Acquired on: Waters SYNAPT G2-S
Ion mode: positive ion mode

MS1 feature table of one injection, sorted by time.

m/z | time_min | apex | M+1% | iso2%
477.0699 | 2.04 | 2.3e3 | - | -
330.0716 | 2.04 | 2.2e3 | - | -
140.0168 | 2.04 | 2.0e3 | - | -
358.0716 | 2.04 | 1.9e3 | - | -
243.5603 | 2.04 | 1.8e3 | - | -
145.0611 | 2.04 | 1.4e3 | - | -
541.1254 | 2.04 | 1.3e3 | - | -
319.0745 | 2.04 | 1.3e3 | - | -
727.0193 | 2.04 | 1.3e3 | - | -
724.0255 | 2.04 | 1.3e3 | - | -
675.0985 | 2.04 | 1.2e3 | - | -
739.0394 | 2.04 | 1.1e3 | - | -
382.0824 | 2.04 | 1.1e3 | - | -
614.2918 | 2.04 | 1.0e3 | - | -
682.1028 | 2.04 | 1.0e3 | - | -
662.0750 | 2.04 | 9.5e2 | - | -
735.0189 | 2.04 | 8.4e2 | - | -
260.0748 | 2.04 | 7.9e2 | - | -
282.1402 | 2.04 | 7.2e2 | - | -
232.1543 | 2.10 | 1.2e4 | 12 | -
381.0855 | 2.10 | 9.7e3 | - | -
507.0992 | 2.10 | 6.6e3 | - | -
421.0832 | 2.10 | 5.9e3 | 23 | -
344.0884 | 2.10 | 5.5e3 | - | -
213.1234 | 2.10 | 3.5e3 | - | -
245.0586 | 2.10 | 3.3e3 | - | -
334.0417 | 2.10 | 3.2e3 | 30 | -
550.1252 | 2.10 | 2.8e3 | 31 | -
362.0438 | 2.10 | 2.6e3 | - | -
670.0762 | 2.10 | 2.5e3 | - | -
672.5835 | 2.10 | 2.4e3 | 44 | -
132.1022 | 2.10 | 2.3e3 | - | -
241.1546 | 2.10 | 2.2e3 | - | -
475.0942 | 2.10 | 1.9e3 | - | -
189.0755 | 2.10 | 1.7e3 | - | -
692.0586 | 2.10 | 1.6e3 | - | -
204.1345 | 2.10 | 1.6e3 | - | -
597.1526 | 2.10 | 1.5e3 | - | -
674.0764 | 2.10 | 1.5e3 | - | -
694.5656 | 2.10 | 1.4e3 | - | -
102.0554 | 2.10 | 1.3e3 | - | -
215.0481 | 2.10 | 1.2e3 | - | -
338.0451 | 2.10 | 1.0e3 | - | -
705.5538 | 2.10 | 8.6e2 | - | -
158.0933 | 2.10 | 7.6e2 | - | -
442.1793 | 2.10 | 5.8e2 | - | -
316.1360 | 2.19 | 1.4e4 | 13 | -
218.1388 | 2.19 | 1.1e4 | - | -
258.1332 | 2.19 | 1.0e4 | - | -
230.1383 | 2.19 | 6.7e3 | - | -
402.1251 | 2.19 | 6.0e3 | - | -
322.1857 | 2.19 | 4.3e3 | - | -
159.1132 | 2.19 | 3.9e3 | - | -
332.1089 | 2.19 | 3.3e3 | - | -
122.0240 | 2.19 | 3.3e3 | - | -
757.1978 | 2.19 | 3.2e3 | 26 | -
813.1631 | 2.19 | 2.9e3 | - | -
335.0418 | 2.19 | 2.8e3 | - | -
270.5657 | 2.19 | 2.6e3 | - | -
710.0315 | 2.19 | 2.5e3 | - | -
723.0717 | 2.19 | 2.2e3 | - | -
298.0765 | 2.19 | 2.1e3 | - | -
294.1527 | 2.19 | 2.1e3 | - | -
842.2509 | 2.19 | 2.0e3 | 61 | -
371.0985 | 2.19 | 1.9e3 | - | -
828.1191 | 2.19 | 1.8e3 | 73 | -
146.0605 | 2.19 | 1.6e3 | - | -
173.0806 | 2.19 | 1.5e3 | - | -
170.0272 | 2.19 | 1.4e3 | - | -
127.0385 | 2.19 | 1.4e3 | - | -
142.0324 | 2.19 | 1.3e3 | - | -
281.0952 | 2.19 | 1.3e3 | - | -
691.5596 | 2.19 | 9.5e2 | - | -
715.0452 | 2.19 | 9.0e2 | - | -
701.0837 | 2.25 | 8.4e3 | 35 | 14
318.0732 | 2.25 | 7.8e3 | 27 | -
681.1007 | 2.25 | 4.0e3 | - | -
175.1191 | 2.25 | 2.9e3 | - | -
696.0796 | 2.25 | 2.8e3 | - | -
408.0941 | 2.25 | 2.1e3 | - | -
388.1092 | 2.25 | 1.9e3 | - | -
424.0676 | 2.25 | 1.7e3 | - | -
639.1236 | 2.25 | 1.7e3 | - | -
319.0627 | 2.25 | 1.5e3 | - | -
283.1262 | 2.25 | 1.3e3 | - | -
362.0076 | 2.25 | 1.3e3 | - | -
149.0233 | 2.25 | 1.3e3 | - | -
733.0297 | 2.25 | 9.7e2 | - | -
367.1069 | 2.25 | 8.1e2 | - | -
259.1136 | 2.25 | 7.9e2 | - | -
386.1000 | 2.25 | 7.1e2 | - | -
245.0404 | 2.25 | 6.6e2 | - | -
238.0707 | 2.25 | 5.6e2 | - | -
160.0760 | 2.33 | 1.0e4 | - | -
136.0397 | 2.33 | 8.5e3 | - | -
175.0478 | 2.33 | 5.6e3 | - | -
223.1077 | 2.33 | 5.0e3 | - | -
455.0880 | 2.33 | 3.8e3 | - | -
350.1805 | 2.33 | 3.7e3 | - | -
390.0933 | 2.33 | 3.6e3 | 39 | -
154.0502 | 2.33 | 3.0e3 | - | -
841.1554 | 2.33 | 2.1e3 | - | -
326.0523 | 2.33 | 1.7e3 | - | -
245.1596 | 2.33 | 1.4e3 | - | -
309.0783 | 2.33 | 1.3e3 | - | -
677.0761 | 2.33 | 1.1e3 | - | -
613.1090 | 2.33 | 1.0e3 | - | -
457.1026 | 2.33 | 9.6e2 | - | -
244.0785 | 2.33 | 8.6e2 | - | -
274.0904 | 2.33 | 8.3e2 | - | -
317.0127 | 2.33 | 7.5e2 | - | -
528.0797 | 2.33 | 7.0e2 | - | -
829.9896 | 2.33 | 6.4e2 | - | -
352.0855 | 2.33 | 6.3e2 | - | -
370.0978 | 2.39 | 1.0e4 | 33 | -
153.0660 | 2.39 | 8.9e3 | - | -
346.0875 | 2.39 | 8.6e3 | 28 | -
819.1729 | 2.39 | 4.5e3 | 31 | 21
347.0884 | 2.39 | 2.6e3 | - | -
340.0599 | 2.39 | 2.1e3 | - | -
281.5670 | 2.39 | 2.0e3 | - | -
361.0015 | 2.39 | 1.7e3 | - | -
361.0920 | 2.39 | 1.6e3 | - | -
336.0401 | 2.39 | 1.6e3 | - | -
659.0948 | 2.39 | 1.2e3 | - | -
329.0631 | 2.39 | 1.1e3 | - | -
167.1180 | 2.39 | 1.0e3 | - | -
245.0905 | 2.39 | 8.2e2 | - | -
134.0275 | 2.47 | 1.4e4 | - | -
199.0575 | 2.47 | 5.1e3 | - | -
305.5767 | 2.47 | 1.9e3 | - | -
342.1329 | 2.47 | 1.6e3 | - | -
189.1344 | 2.47 | 1.2e3 | - | -
413.2650 | 2.47 | 1.0e3 | - | -
313.0850 | 2.47 | 9.8e2 | - | -
335.5430 | 2.47 | 9.8e2 | - | -
188.1390 | 2.47 | 7.9e2 | - | -
357.2473 | 2.47 | 6.6e2 | - | -
322.0648 | 2.53 | 6.2e3 | - | -
202.1072 | 2.53 | 4.5e3 | - | -
723.0634 | 2.53 | 3.4e3 | - | -
314.5816 | 2.53 | 1.9e3 | - | -
315.1111 | 2.53 | 1.8e3 | - | -
371.6004 | 2.53 | 1.7e3 | - | -
164.9304 | 2.53 | 9.2e2 | - | -
195.9113 | 2.53 | 6.3e2 | - | -
633.1834 | 2.59 | 1.4e3 | - | -
452.2496 | 2.59 | 1.2e3 | - | -
702.0746 | 2.59 | 8.4e2 | - | -
702.0956 | 2.59 | 7.7e2 | - | -
380.6048 | 2.59 | 6.7e2 | - | -
498.9563 | 2.59 | 6.4e2 | - | -
795.2356 | 2.59 | 5.7e2 | - | -
560.0797 | 2.67 | 6.5e2 | - | -
269.0877 | 2.73 | 1.5e4 | - | -
175.0018 | 2.73 | 1.1e4 | - | -
262.9857 | 2.73 | 8.5e3 | 21 | -
590.0779 | 2.73 | 7.2e3 | 58 | -
249.9779 | 2.73 | 6.5e3 | 28 | -
140.0686 | 2.73 | 5.4e3 | - | -
655.1847 | 2.73 | 2.8e3 | - | -
120.0195 | 2.73 | 2.6e3 | - | -
327.0026 | 2.73 | 2.5e3 | - | -
612.0590 | 2.73 | 2.1e3 | 49 | -
575.1219 | 2.73 | 2.1e3 | - | -
208.9753 | 2.73 | 2.0e3 | - | -
192.9803 | 2.73 | 1.9e3 | - | -
236.9702 | 2.73 | 1.9e3 | - | -
686.0622 | 2.73 | 1.7e3 | 44 | -
593.0837 | 2.73 | 1.5e3 | - | -
275.9929 | 2.73 | 1.4e3 | - | -
382.0198 | 2.73 | 1.4e3 | - | -
411.0267 | 2.73 | 1.3e3 | - | -
325.0076 | 2.73 | 1.1e3 | - | -
389.9863 | 2.73 | 1.0e3 | - | -
220.9977 | 2.73 | 1.0e3 | - | -
514.0615 | 2.73 | 9.9e2 | - | -
664.1130 | 2.73 | 9.3e2 | - | -
204.1536 | 2.73 | 8.3e2 | - | -
603.1121 | 2.81 | 1.0e4 | 28 | -
574.1587 | 2.81 | 9.1e3 | - | -
329.0246 | 2.81 | 6.4e3 | 14 | -
510.1933 | 2.81 | 5.0e3 | - | -
181.0098 | 2.81 | 4.6e3 | - | -
742.1978 | 2.81 | 4.3e3 | 28 | 20
191.9731 | 2.81 | 4.0e3 | - | -
537.1659 | 2.81 | 3.1e3 | - | -
650.1035 | 2.81 | 1.3e3 | - | -
328.0618 | 2.81 | 1.1e3 | - | -
395.0258 | 2.81 | 1.1e3 | - | -
288.9412 | 2.81 | 9.2e2 | - | -
262.1647 | 2.87 | 1.5e4 | 17 | -
135.0303 | 2.87 | 4.1e3 | - | -
322.0533 | 2.87 | 3.7e3 | - | -
532.1748 | 2.87 | 3.5e3 | - | -
438.1959 | 2.87 | 2.0e3 | - | -
256.0980 | 2.87 | 1.6e3 | - | -
478.1886 | 2.87 | 9.3e2 | - | -
632.0709 | 2.95 | 6.9e3 | - | -
218.1388 | 2.95 | 5.6e3 | - | -
524.0552 | 2.95 | 4.2e3 | - | -
542.0661 | 2.95 | 3.5e3 | - | -
654.0540 | 2.95 | 3.0e3 | - | -
764.1785 | 2.95 | 2.0e3 | - | -
626.0606 | 2.95 | 1.8e3 | - | -
710.0915 | 2.95 | 1.1e3 | - | -
159.0649 | 2.95 | 1.0e3 | - | -
469.1336 | 2.95 | 8.4e2 | - | -
370.0505 | 3.01 | 5.6e3 | - | -
347.0935 | 3.01 | 4.2e3 | - | -
666.1294 | 3.01 | 3.9e3 | - | -
550.1582 | 3.01 | 3.3e3 | - | -
671.1971 | 3.01 | 3.3e3 | - | -
371.6035 | 3.01 | 3.0e3 | - | -
349.0724 | 3.01 | 2.5e3 | - | -
299.0734 | 3.01 | 1.7e3 | - | -
764.1857 | 3.01 | 1.6e3 | - | -
460.1295 | 3.01 | 1.3e3 | - | -
392.0332 | 3.01 | 1.2e3 | - | -
206.1512 | 3.01 | 8.0e2 | - | -
131.0637 | 3.01 | 7.0e2 | - | -
365.1041 | 3.07 | 1.3e4 | - | -
217.1041 | 3.07 | 1.0e4 | - | -
173.1285 | 3.07 | 9.7e3 | 12 | -
389.1306 | 3.07 | 9.1e3 | - | -
499.1136 | 3.07 | 4.8e3 | - | -
247.1076 | 3.07 | 3.1e3 | - | -
833.2467 | 3.07 | 3.0e3 | - | -
349.1402 | 3.07 | 2.9e3 | - | -
688.1084 | 3.07 | 2.9e3 | 28 | -
509.1452 | 3.07 | 2.7e3 | - | -
649.1011 | 3.07 | 2.6e3 | - | -
521.0963 | 3.07 | 2.1e3 | - | -
294.0769 | 3.07 | 2.0e3 | - | -
267.0554 | 3.07 | 1.7e3 | - | -
229.0950 | 3.07 | 1.5e3 | - | -
385.7153 | 3.07 | 1.5e3 | 57 | -
132.0480 | 3.07 | 1.5e3 | - | -
228.1201 | 3.07 | 1.2e3 | - | -
195.1111 | 3.07 | 1.0e3 | - | -
175.0077 | 3.16 | 1.0e4 | - | -
149.0600 | 3.16 | 8.2e3 | - | -
397.1100 | 3.16 | 7.2e3 | - | -
131.0499 | 3.16 | 6.7e3 | - | -
652.1663 | 3.16 | 5.0e3 | - | -
439.2264 | 3.16 | 3.7e3 | - | -
294.1444 | 3.16 | 3.5e3 | - | -
226.0235 | 3.16 | 3.4e3 | - | -
194.0670 | 3.16 | 3.1e3 | - | -
107.0496 | 3.16 | 2.7e3 | - | -
267.1341 | 3.16 | 2.4e3 | - | -
121.0652 | 3.16 | 2.3e3 | - | -
165.0651 | 3.16 | 2.1e3 | - | -
461.2078 | 3.16 | 1.7e3 | - | -
580.3140 | 3.16 | 1.4e3 | - | -
242.9954 | 3.16 | 1.4e3 | - | -
688.1168 | 3.16 | 1.0e3 | - | -
328.6946 | 3.22 | 7.6e3 | 49 | -
641.1495 | 3.22 | 4.0e3 | - | -
290.0808 | 3.22 | 3.4e3 | - | -
216.0489 | 3.22 | 3.1e3 | - | -
676.1592 | 3.22 | 3.0e3 | - | -
319.0820 | 3.22 | 2.6e3 | - | -
137.1078 | 3.22 | 2.1e3 | - | -
349.1373 | 3.22 | 1.6e3 | - | -
171.1493 | 3.22 | 9.6e2 | - | -
110.0354 | 3.30 | 1.2e4 | - | -
654.1819 | 3.30 | 1.2e4 | 26 | -
262.1646 | 3.30 | 8.8e3 | - | -
634.2777 | 3.30 | 8.8e3 | 31 | -
327.5957 | 3.30 | 5.8e3 | 37 | -
676.1664 | 3.30 | 3.7e3 | - | -
232.0831 | 3.30 | 3.0e3 | - | -
385.2542 | 3.30 | 2.9e3 | - | -
525.1404 | 3.30 | 2.8e3 | - | -
283.1387 | 3.30 | 2.2e3 | - | -
263.0745 | 3.30 | 2.2e3 | - | -
656.3827 | 3.30 | 1.5e3 | - | -
297.1009 | 3.36 | 1.2e4 | 15 | -
612.2965 | 3.36 | 1.1e4 | 32 | 11
252.0726 | 3.36 | 8.1e3 | - | -
508.0431 | 3.36 | 4.6e3 | - | -
656.2594 | 3.36 | 4.5e3 | 29 | -
498.2560 | 3.36 | 2.9e3 | - | -
487.2649 | 3.36 | 2.8e3 | 37 | -
623.1776 | 3.36 | 2.4e3 | - | -
265.1282 | 3.36 | 2.4e3 | - | -
269.1097 | 3.36 | 2.3e3 | - | -
205.0968 | 3.36 | 2.2e3 | - | -
530.0246 | 3.36 | 1.6e3 | - | -
149.9070 | 3.36 | 6.0e2 | - | -
668.1532 | 3.44 | 1.1e4 | - | -
401.2130 | 3.44 | 1.1e4 | 26 | -
249.1339 | 3.44 | 8.9e3 | - | -
160.0760 | 3.44 | 8.7e3 | 10 | -
159.0918 | 3.44 | 8.4e3 | - | -
143.0731 | 3.44 | 7.6e3 | - | -
476.2749 | 3.44 | 7.1e3 | 58 | -
132.0809 | 3.44 | 6.8e3 | - | -
142.0654 | 3.44 | 6.3e3 | - | -
115.0546 | 3.44 | 3.6e3 | - | -
130.0654 | 3.44 | 3.6e3 | - | -
117.0577 | 3.44 | 3.5e3 | - | -
484.7526 | 3.44 | 3.2e3 | 68 | -
339.0543 | 3.44 | 3.2e3 | - | -
468.2434 | 3.44 | 3.0e3 | - | -
265.0342 | 3.44 | 2.7e3 | - | -
495.7430 | 3.44 | 2.4e3 | 57 | -
602.3017 | 3.44 | 2.4e3 | - | -
393.0925 | 3.44 | 2.1e3 | - | -
214.0179 | 3.44 | 1.6e3 | - | -
490.2265 | 3.44 | 1.4e3 | - | -
543.1263 | 3.44 | 1.2e3 | - | -
162.0553 | 3.44 | 9.5e2 | - | -
182.0582 | 3.44 | 8.6e2 | - | -
460.1744 | 3.44 | 7.2e2 | - | -
412.2463 | 3.50 | 8.2e3 | 45 | -
412.1450 | 3.50 | 6.1e3 | - | -
620.1601 | 3.50 | 3.9e3 | - | -
320.1627 | 3.50 | 3.8e3 | - | -
526.1250 | 3.50 | 3.3e3 | - | -
351.6828 | 3.50 | 3.1e3 | 42 | -
371.1121 | 3.50 | 2.9e3 | - | -
557.2488 | 3.50 | 2.2e3 | 46 | -
127.0393 | 3.50 | 2.1e3 | - | -
380.1925 | 3.50 | 1.9e3 | - | -
506.7350 | 3.50 | 1.9e3 | - | -
124.0874 | 3.50 | 1.7e3 | - | -
325.0525 | 3.50 | 1.6e3 | - | -
282.1174 | 3.50 | 1.4e3 | - | -
615.1524 | 3.50 | 1.4e3 | - | -
548.1083 | 3.50 | 1.4e3 | - | -
284.1457 | 3.50 | 1.2e3 | - | -
173.0778 | 3.50 | 1.0e3 | - | -
131.0642 | 3.50 | 8.3e2 | - | -
310.1754 | 3.56 | 3.9e3 | 27 | -
423.2359 | 3.56 | 3.0e3 | 35 | -
434.2293 | 3.56 | 2.4e3 | - | -
122.0967 | 3.56 | 1.0e3 | - | -
350.1200 | 3.64 | 1.1e4 | - | -
292.1177 | 3.64 | 6.9e3 | - | -
317.0924 | 3.64 | 4.6e3 | - | -
305.0844 | 3.64 | 3.6e3 | - | -
578.3026 | 3.64 | 3.4e3 | - | -
427.7316 | 3.64 | 3.2e3 | 51 | -
264.1220 | 3.64 | 3.0e3 | - | -
185.0979 | 3.64 | 2.8e3 | - | -
372.1024 | 3.64 | 2.4e3 | - | -
157.0834 | 3.64 | 1.6e3 | - | -
164.9301 | 3.64 | 1.3e3 | - | -
332.1700 | 3.70 | 2.9e3 | - | -
280.1222 | 3.70 | 2.9e3 | - | -
502.7510 | 3.70 | 2.3e3 | - | -
425.2037 | 3.70 | 1.8e3 | - | -
543.2846 | 3.70 | 1.6e3 | - | -
441.1041 | 3.70 | 1.4e3 | - | -
268.0043 | 3.70 | 1.2e3 | - | -
530.7712 | 3.70 | 1.0e3 | - | -
123.0794 | 3.70 | 9.8e2 | - | -
246.0222 | 3.70 | 7.6e2 | - | -
440.7557 | 3.70 | 7.5e2 | - | -
563.2195 | 3.79 | 7.4e3 | - | -
120.0447 | 3.79 | 7.2e3 | - | -
152.0571 | 3.79 | 3.0e3 | - | -
276.1787 | 3.79 | 2.4e3 | - | -
788.1610 | 3.79 | 2.1e3 | - | -
689.2148 | 3.79 | 1.2e3 | - | -
138.0535 | 3.79 | 1.1e3 | - | -
426.9909 | 3.79 | 6.3e2 | - | -
203.1500 | 3.85 | 1.5e4 | 10 | -
590.1171 | 3.85 | 1.1e4 | - | -
407.1579 | 3.85 | 9.4e3 | 24 | -
429.1401 | 3.85 | 6.5e3 | - | -
421.0834 | 3.85 | 3.1e3 | - | -
568.1358 | 3.85 | 3.0e3 | - | -
225.1318 | 3.85 | 2.3e3 | - | -
207.1214 | 3.85 | 1.5e3 | - | -
330.0718 | 3.85 | 1.2e3 | - | -
521.2602 | 3.85 | 1.2e3 | - | -
135.0033 | 3.85 | 7.4e2 | - | -
317.8521 | 3.85 | 6.2e2 | - | -
645.1282 | 3.93 | 6.3e3 | - | -
667.1097 | 3.93 | 3.8e3 | 29 | -
434.7406 | 3.93 | 1.3e3 | - | -
451.1213 | 3.93 | 1.3e3 | - | -
215.1383 | 3.93 | 1.3e3 | - | -
635.3219 | 3.93 | 1.1e3 | - | -
521.1208 | 3.93 | 1.1e3 | - | -
473.1042 | 3.93 | 1.0e3 | - | -
338.0862 | 3.93 | 9.5e2 | - | -
363.1971 | 3.93 | 9.0e2 | - | -
823.6045 | 3.93 | 8.9e2 | - | -
199.0714 | 3.93 | 8.7e2 | - | -
332.1263 | 3.93 | 8.0e2 | - | -
201.1225 | 3.93 | 7.0e2 | - | -
245.0949 | 3.99 | 7.0e3 | 16 | -
272.0745 | 3.99 | 6.8e3 | - | -
119.0356 | 3.99 | 5.7e3 | - | -
323.0680 | 3.99 | 4.6e3 | - | -
424.7383 | 3.99 | 2.0e3 | - | -
